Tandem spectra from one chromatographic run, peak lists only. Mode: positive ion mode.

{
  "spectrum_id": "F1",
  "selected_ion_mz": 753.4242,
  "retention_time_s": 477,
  "mass_to_charge": [685.434, 686.433, 94.066, 495.272, 551.323, 590.390, 721.392, 691.920, 359.200, 750.945],
  "rel": [1000, 605, 485, 120, 115, 110, 107, 101, 99, 93]
}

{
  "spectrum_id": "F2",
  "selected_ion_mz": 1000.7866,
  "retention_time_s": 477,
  "mass_to_charge": [607.388, 338.338, 495.265, 551.327, 663.449, 496.268, 608.387, 337.112, 439.201, 256.264],
  "rel": [1000, 992, 911, 874, 554, 444, 315, 234, 202, 192]
}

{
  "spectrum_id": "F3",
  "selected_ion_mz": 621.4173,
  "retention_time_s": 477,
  "mass_to_charge": [621.415, 619.409, 455.204, 283.154, 595.387, 511.262, 331.206, 619.812, 577.319, 161.013],
  "rel": [1000, 537, 342, 298, 259, 254, 249, 239, 234, 205]
}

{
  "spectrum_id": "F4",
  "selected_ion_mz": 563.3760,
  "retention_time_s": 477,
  "mass_to_charge": [563.374, 561.376, 188.111, 423.201, 524.414, 192.146, 523.284, 268.238, 476.289, 315.142],
  "rel": [1000, 377, 228, 228, 223, 205, 205, 195, 195, 191]
}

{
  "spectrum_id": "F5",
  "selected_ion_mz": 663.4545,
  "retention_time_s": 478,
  "mass_to_charge": [495.266, 439.203, 383.141, 551.327, 496.268, 327.079, 440.206, 552.329, 384.143, 607.389],
  "rel": [1000, 848, 584, 451, 312, 253, 222, 199, 132, 130]
}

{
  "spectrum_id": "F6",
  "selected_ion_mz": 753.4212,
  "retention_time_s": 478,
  "mass_to_charge": [686.438, 685.436, 607.408, 692.416, 93.067, 384.129, 720.380, 439.196, 551.327, 213.089],
  "rel": [1000, 991, 246, 213, 189, 177, 172, 169, 163, 157]
}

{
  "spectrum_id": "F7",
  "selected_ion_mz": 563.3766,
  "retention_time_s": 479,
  "mass_to_charge": [563.374, 561.400, 394.307, 363.236, 372.908, 227.956, 327.089, 314.164, 495.291, 432.915],
  "rel": [1000, 415, 250, 242, 220, 199, 195, 191, 186, 182]
}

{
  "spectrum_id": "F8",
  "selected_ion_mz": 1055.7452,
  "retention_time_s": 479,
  "mass_to_charge": [685.435, 393.298, 686.438, 394.299, 687.441],
  "rel": [1000, 478, 429, 123, 96]
}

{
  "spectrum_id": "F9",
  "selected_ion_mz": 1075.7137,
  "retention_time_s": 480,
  "mass_to_charge": [685.434, 686.437, 413.266, 687.440, 414.268, 301.139],
  "rel": [1000, 484, 424, 128, 101, 45]
}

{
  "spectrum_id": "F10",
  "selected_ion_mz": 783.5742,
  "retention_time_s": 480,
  "mass_to_charge": [393.297, 122.097, 413.265, 394.298, 414.270, 495.256, 124.088, 301.140, 551.326, 123.099],
  "rel": [1000, 761, 488, 204, 130, 103, 101, 96, 95, 74]
}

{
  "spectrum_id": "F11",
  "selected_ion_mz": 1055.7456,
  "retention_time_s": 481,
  "mass_to_charge": [685.434, 686.437, 393.297, 687.440, 394.301],
  "rel": [1000, 471, 440, 121, 121]
}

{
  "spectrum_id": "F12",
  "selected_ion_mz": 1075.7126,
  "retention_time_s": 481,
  "mass_to_charge": [685.436, 413.267, 686.436, 687.439, 414.267, 301.138, 299.055, 688.448],
  "rel": [1000, 451, 434, 130, 77, 45, 36, 35]
}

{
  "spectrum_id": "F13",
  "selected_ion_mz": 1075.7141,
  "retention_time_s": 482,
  "mass_to_charge": [685.435, 686.444, 413.262, 413.311, 301.141, 687.436, 411.312, 208.026, 361.033, 281.047],
  "rel": [1000, 469, 212, 169, 139, 129, 123, 102, 100, 93]
}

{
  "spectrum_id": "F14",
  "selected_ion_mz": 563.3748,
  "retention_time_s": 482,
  "mass_to_charge": [563.374, 561.381, 561.294, 130.987, 429.279, 295.243, 487.368, 224.889, 523.313, 171.057],
  "rel": [1000, 601, 434, 283, 258, 252, 252, 242, 242, 237]
}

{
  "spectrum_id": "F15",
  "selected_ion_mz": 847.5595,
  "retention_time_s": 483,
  "mass_to_charge": [185.112, 686.440, 809.025, 685.435, 807.981, 808.021, 393.289, 359.036, 188.143, 186.125],
  "rel": [1000, 554, 505, 494, 472, 372, 353, 323, 316, 312]
}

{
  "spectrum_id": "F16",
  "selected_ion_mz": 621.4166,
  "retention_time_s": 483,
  "mass_to_charge": [621.417, 481.282, 160.112, 161.109, 162.128, 482.281, 366.090, 619.399, 220.175, 618.049],
  "rel": [1000, 357, 353, 350, 274, 256, 233, 229, 218, 211]
}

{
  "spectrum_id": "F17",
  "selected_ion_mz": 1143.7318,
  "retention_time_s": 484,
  "mass_to_charge": [685.434, 686.438, 481.282, 687.439, 482.288],
  "rel": [1000, 437, 252, 86, 78]
}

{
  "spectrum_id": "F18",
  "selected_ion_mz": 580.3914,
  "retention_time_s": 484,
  "mass_to_charge": [122.097, 124.087, 123.095, 107.072, 403.228, 578.363, 107.102, 122.124, 347.179, 124.036],
  "rel": [1000, 365, 214, 47, 46, 44, 37, 36, 34, 32]
}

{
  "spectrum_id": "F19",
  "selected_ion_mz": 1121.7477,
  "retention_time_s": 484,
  "mass_to_charge": [495.267, 551.325, 607.391, 663.449, 496.266, 552.332, 664.451, 608.393, 439.202, 347.184],
  "rel": [1000, 737, 605, 570, 451, 399, 337, 291, 230, 132]
}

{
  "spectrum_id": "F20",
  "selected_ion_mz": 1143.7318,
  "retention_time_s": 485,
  "mass_to_charge": [685.434, 686.438, 481.283, 687.440, 482.290],
  "rel": [1000, 372, 203, 117, 64]
}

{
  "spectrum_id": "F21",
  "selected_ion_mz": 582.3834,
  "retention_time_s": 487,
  "mass_to_charge": [122.097, 124.091, 159.079, 162.918, 579.350, 291.194, 158.964, 185.113, 413.209, 167.049],
  "rel": [1000, 990, 680, 640, 620, 580, 540, 530, 530, 520]
}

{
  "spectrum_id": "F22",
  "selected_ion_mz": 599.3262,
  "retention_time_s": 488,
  "mass_to_charge": [599.326, 596.381, 597.489, 597.405, 109.068, 209.110, 506.897, 286.742, 311.301, 557.456],
  "rel": [1000, 63, 57, 57, 52, 52, 46, 45, 45, 45]
}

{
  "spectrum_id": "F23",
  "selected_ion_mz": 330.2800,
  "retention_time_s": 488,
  "mass_to_charge": [330.280, 314.247, 315.252, 300.233, 230.149, 240.276, 288.233, 246.185, 274.207, 174.090],
  "rel": [1000, 501, 178, 101, 61, 46, 43, 38, 37, 32]
}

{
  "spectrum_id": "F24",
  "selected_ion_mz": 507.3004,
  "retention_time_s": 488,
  "mass_to_charge": [507.297, 505.332, 505.423, 504.323, 179.059, 459.431, 443.313, 227.178, 469.356, 207.209],
  "rel": [1000, 469, 325, 213, 196, 189, 185, 178, 164, 157]
}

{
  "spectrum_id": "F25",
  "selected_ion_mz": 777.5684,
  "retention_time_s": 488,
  "mass_to_charge": [777.567, 330.277, 607.387, 129.989, 496.239, 243.958, 175.139, 490.281, 693.991, 232.004],
  "rel": [1000, 173, 159, 88, 86, 83, 77, 76, 76, 74]
}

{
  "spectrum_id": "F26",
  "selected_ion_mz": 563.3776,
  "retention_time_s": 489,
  "mass_to_charge": [563.375, 561.391, 162.080, 526.281, 374.301, 158.964, 523.379, 542.669, 363.160, 359.344],
  "rel": [1000, 278, 166, 163, 160, 152, 146, 146, 135, 132]
}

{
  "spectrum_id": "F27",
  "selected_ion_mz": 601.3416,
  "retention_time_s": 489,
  "mass_to_charge": [601.342, 599.325, 561.402, 157.105, 235.047, 561.446, 323.697, 445.285, 571.505, 287.882],
  "rel": [1000, 84, 20, 20, 19, 17, 17, 16, 16, 16]
}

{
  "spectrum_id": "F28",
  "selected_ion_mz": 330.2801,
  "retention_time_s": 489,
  "mass_to_charge": [330.280, 315.253, 314.246, 300.237, 240.266, 316.251, 240.150, 91.051, 197.119, 246.102],
  "rel": [1000, 278, 262, 228, 141, 134, 92, 89, 89, 86]
}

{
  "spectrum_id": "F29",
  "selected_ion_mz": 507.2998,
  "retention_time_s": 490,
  "mass_to_charge": [505.334, 505.449, 271.242, 252.184, 294.116, 173.157, 477.371, 463.296, 469.361, 168.891],
  "rel": [1000, 206, 151, 135, 132, 129, 129, 124, 124, 118]
}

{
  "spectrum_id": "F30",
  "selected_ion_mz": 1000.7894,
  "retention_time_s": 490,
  "mass_to_charge": [495.266, 607.392, 551.329, 496.264, 663.452, 439.205, 664.454, 552.331, 608.395, 553.336],
  "rel": [1000, 899, 765, 532, 486, 326, 324, 299, 234, 108]
}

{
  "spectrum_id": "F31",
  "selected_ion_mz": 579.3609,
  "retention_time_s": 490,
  "mass_to_charge": [393.162, 449.225, 505.287, 337.097, 506.291, 450.229, 394.168, 259.056, 451.232, 315.117],
  "rel": [1000, 884, 793, 753, 385, 378, 302, 251, 238, 231]
}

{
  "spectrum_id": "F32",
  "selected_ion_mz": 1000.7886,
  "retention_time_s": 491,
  "mass_to_charge": [495.264, 607.389, 551.327, 663.451, 496.265, 608.393, 552.335, 439.199, 664.461, 553.344],
  "rel": [1000, 861, 839, 814, 508, 403, 365, 362, 323, 126]
}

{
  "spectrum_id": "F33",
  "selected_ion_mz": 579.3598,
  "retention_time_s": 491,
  "mass_to_charge": [505.287, 449.225, 393.166, 315.112, 337.103, 371.178, 576.401, 124.081, 577.846, 295.335],
  "rel": [1000, 984, 630, 625, 537, 443, 401, 286, 286, 266]
}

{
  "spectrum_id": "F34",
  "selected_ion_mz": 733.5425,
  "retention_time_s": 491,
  "mass_to_charge": [733.543, 393.308, 508.044, 246.177, 731.546, 648.555, 731.772, 730.548, 245.132, 94.030],
  "rel": [1000, 213, 175, 169, 163, 161, 158, 155, 150, 147]
}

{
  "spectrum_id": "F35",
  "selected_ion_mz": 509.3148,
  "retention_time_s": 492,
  "mass_to_charge": [509.316, 507.325, 507.280, 242.850, 142.066, 507.430, 343.134, 135.117, 226.195, 283.113],
  "rel": [1000, 141, 104, 76, 75, 75, 72, 71, 68, 68]
}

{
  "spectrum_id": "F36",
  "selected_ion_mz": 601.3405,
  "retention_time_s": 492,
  "mass_to_charge": [601.344, 599.323, 599.447, 329.092, 239.213, 179.009, 264.159, 90.961, 124.085, 554.855],
  "rel": [1000, 944, 447, 300, 294, 254, 254, 249, 244, 234]
}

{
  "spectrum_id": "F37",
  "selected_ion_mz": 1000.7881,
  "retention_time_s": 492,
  "mass_to_charge": [495.264, 551.332, 664.452, 552.337, 607.386, 663.453, 608.383, 496.268, 497.270, 439.203],
  "rel": [1000, 573, 475, 383, 370, 364, 320, 284, 251, 209]
}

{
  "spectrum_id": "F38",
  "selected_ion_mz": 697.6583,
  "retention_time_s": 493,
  "mass_to_charge": [360.320, 223.060, 225.039, 299.063, 311.289, 355.072, 266.998, 281.052, 214.153, 455.188],
  "rel": [1000, 601, 550, 500, 384, 344, 328, 308, 283, 283]
}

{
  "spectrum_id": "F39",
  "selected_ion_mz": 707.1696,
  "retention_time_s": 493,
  "mass_to_charge": [707.166, 705.464, 223.065, 357.073, 343.021, 358.070, 704.566, 356.067, 301.055, 227.043],
  "rel": [1000, 244, 190, 186, 174, 171, 155, 141, 132, 130]
}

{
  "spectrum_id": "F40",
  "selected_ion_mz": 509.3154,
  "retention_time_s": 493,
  "mass_to_charge": [509.314, 506.335, 507.335, 469.353, 184.890, 507.449, 372.896, 105.072, 161.109, 172.168],
  "rel": [1000, 164, 155, 114, 112, 105, 84, 83, 77, 70]
}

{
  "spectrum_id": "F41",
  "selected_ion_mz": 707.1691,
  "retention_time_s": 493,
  "mass_to_charge": [707.166, 267.003, 357.060, 355.073, 343.018, 285.011, 705.498, 301.055, 705.453, 281.050],
  "rel": [1000, 179, 175, 136, 133, 129, 122, 112, 112, 95]
}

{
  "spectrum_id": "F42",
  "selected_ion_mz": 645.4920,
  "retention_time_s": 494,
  "mass_to_charge": [645.485, 603.412, 309.203, 94.005, 642.437, 617.495, 641.918, 536.298, 155.068, 158.102],
  "rel": [1000, 119, 97, 92, 92, 87, 81, 79, 78, 74]
}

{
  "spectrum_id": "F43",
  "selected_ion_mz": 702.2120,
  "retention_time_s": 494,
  "mass_to_charge": [355.070, 285.013, 299.060, 225.041, 267.000, 356.073, 357.063, 223.066, 359.027, 341.016],
  "rel": [1000, 836, 624, 491, 491, 443, 428, 402, 402, 399]
}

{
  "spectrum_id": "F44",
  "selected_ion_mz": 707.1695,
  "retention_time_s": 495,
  "mass_to_charge": [707.165, 705.478, 300.075, 669.387, 149.043, 615.775, 702.312, 705.079, 301.080, 614.368],
  "rel": [1000, 175, 133, 131, 129, 127, 127, 120, 116, 116]
}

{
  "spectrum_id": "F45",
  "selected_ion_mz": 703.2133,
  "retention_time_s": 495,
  "mass_to_charge": [355.066, 357.071, 281.052, 285.008, 225.045, 359.025, 207.027, 300.055, 612.426, 215.858],
  "rel": [1000, 805, 728, 704, 450, 450, 426, 420, 373, 361]
}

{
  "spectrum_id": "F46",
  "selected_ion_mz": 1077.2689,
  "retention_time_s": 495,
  "mass_to_charge": [1077.260, 939.590, 355.072, 299.069, 283.046, 361.024, 429.093, 356.073, 372.099, 300.060],
  "rel": [1000, 683, 429, 317, 303, 303, 290, 271, 271, 260]
}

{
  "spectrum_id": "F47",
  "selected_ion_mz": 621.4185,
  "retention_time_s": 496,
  "mass_to_charge": [621.418, 619.438, 619.401, 619.394, 135.015, 275.886, 618.712, 427.223, 579.301, 334.317],
  "rel": [1000, 447, 339, 239, 165, 159, 156, 153, 150, 147]
}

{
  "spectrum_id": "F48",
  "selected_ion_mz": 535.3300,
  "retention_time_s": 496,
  "mass_to_charge": [535.333, 495.295, 496.300, 121.034, 533.360, 111.078, 126.066, 217.193, 506.390, 289.221],
  "rel": [1000, 385, 312, 276, 267, 249, 249, 249, 244, 217]
}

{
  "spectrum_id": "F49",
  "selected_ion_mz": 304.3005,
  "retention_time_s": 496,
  "mass_to_charge": [212.239, 91.052, 171.088, 302.281, 263.157, 186.091, 153.136, 48.005, 246.124, 235.121],
  "rel": [1000, 680, 333, 301, 295, 289, 276, 263, 263, 256]
}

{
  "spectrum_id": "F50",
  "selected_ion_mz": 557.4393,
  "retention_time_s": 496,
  "mass_to_charge": [557.436, 554.367, 555.452, 535.649, 170.056, 385.254, 433.868, 176.152, 276.111, 189.063],
  "rel": [1000, 98, 98, 88, 82, 79, 79, 77, 76, 73]
}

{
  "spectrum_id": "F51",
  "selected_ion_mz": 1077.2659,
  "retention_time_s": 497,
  "mass_to_charge": [1077.267, 355.066, 940.592, 341.021, 939.589, 299.064, 359.029, 357.065, 223.065, 301.047],
  "rel": [1000, 513, 393, 382, 377, 309, 267, 249, 241, 225]
}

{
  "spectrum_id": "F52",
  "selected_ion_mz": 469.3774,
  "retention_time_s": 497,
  "mass_to_charge": [121.104, 333.161, 467.809, 163.151, 120.081, 324.976, 179.187, 367.261, 467.397, 109.107],
  "rel": [1000, 905, 905, 842, 825, 825, 810, 810, 794, 762]
}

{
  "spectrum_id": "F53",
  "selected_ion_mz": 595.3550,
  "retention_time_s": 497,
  "mass_to_charge": [595.356, 498.276, 497.284, 551.436, 593.351, 184.883, 378.905, 78.034, 498.312, 591.382],
  "rel": [1000, 309, 277, 257, 233, 217, 209, 197, 197, 197]
}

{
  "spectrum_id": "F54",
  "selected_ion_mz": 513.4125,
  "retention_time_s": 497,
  "mass_to_charge": [513.413, 215.794, 511.529, 323.307, 107.078, 369.713, 475.319, 329.191, 359.223, 109.064],
  "rel": [1000, 153, 110, 104, 100, 99, 99, 97, 97, 95]
}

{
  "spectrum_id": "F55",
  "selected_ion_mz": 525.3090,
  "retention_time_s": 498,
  "mass_to_charge": [525.307, 523.487, 523.590, 523.396, 523.257, 371.318, 523.326, 109.103, 161.134, 216.859],
  "rel": [1000, 166, 155, 148, 144, 126, 126, 124, 118, 113]
}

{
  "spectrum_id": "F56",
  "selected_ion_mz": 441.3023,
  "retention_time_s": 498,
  "mass_to_charge": [441.303, 252.089, 439.395, 94.074, 153.168, 439.300, 187.130, 211.112, 392.309, 105.995],
  "rel": [1000, 542, 525, 483, 424, 424, 415, 398, 398, 381]
}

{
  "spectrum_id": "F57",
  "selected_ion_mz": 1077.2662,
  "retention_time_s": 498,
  "mass_to_charge": [1077.263, 355.073, 356.070, 357.074, 360.025, 371.100, 299.063, 341.016, 281.050, 282.054],
  "rel": [1000, 495, 369, 365, 271, 271, 254, 245, 226, 190]
}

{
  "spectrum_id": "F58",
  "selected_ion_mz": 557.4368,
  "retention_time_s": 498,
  "mass_to_charge": [557.436, 555.405, 555.458, 554.375, 555.353, 263.167, 162.948, 426.331, 554.457, 307.096],
  "rel": [1000, 465, 456, 376, 257, 226, 221, 221, 221, 212]
}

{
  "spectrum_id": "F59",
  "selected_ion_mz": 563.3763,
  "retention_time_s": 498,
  "mass_to_charge": [563.374, 158.961, 523.371, 521.307, 561.397, 133.990, 95.063, 251.057, 122.104, 560.420],
  "rel": [1000, 225, 219, 153, 149, 131, 127, 115, 105, 105]
}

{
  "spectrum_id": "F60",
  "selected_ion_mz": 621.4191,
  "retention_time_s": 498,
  "mass_to_charge": [621.423, 619.413, 619.399, 583.328, 399.139, 467.353, 96.085, 455.196, 492.036, 582.049],
  "rel": [1000, 304, 208, 189, 177, 177, 166, 163, 155, 155]
}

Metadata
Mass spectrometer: maXis
Preparation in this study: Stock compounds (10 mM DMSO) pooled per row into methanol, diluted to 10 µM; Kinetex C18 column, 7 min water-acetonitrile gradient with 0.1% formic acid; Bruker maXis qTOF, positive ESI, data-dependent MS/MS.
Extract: methanol
Dose: 10 µM
Run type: standard
Title: NIH Pharmacologically Active Library
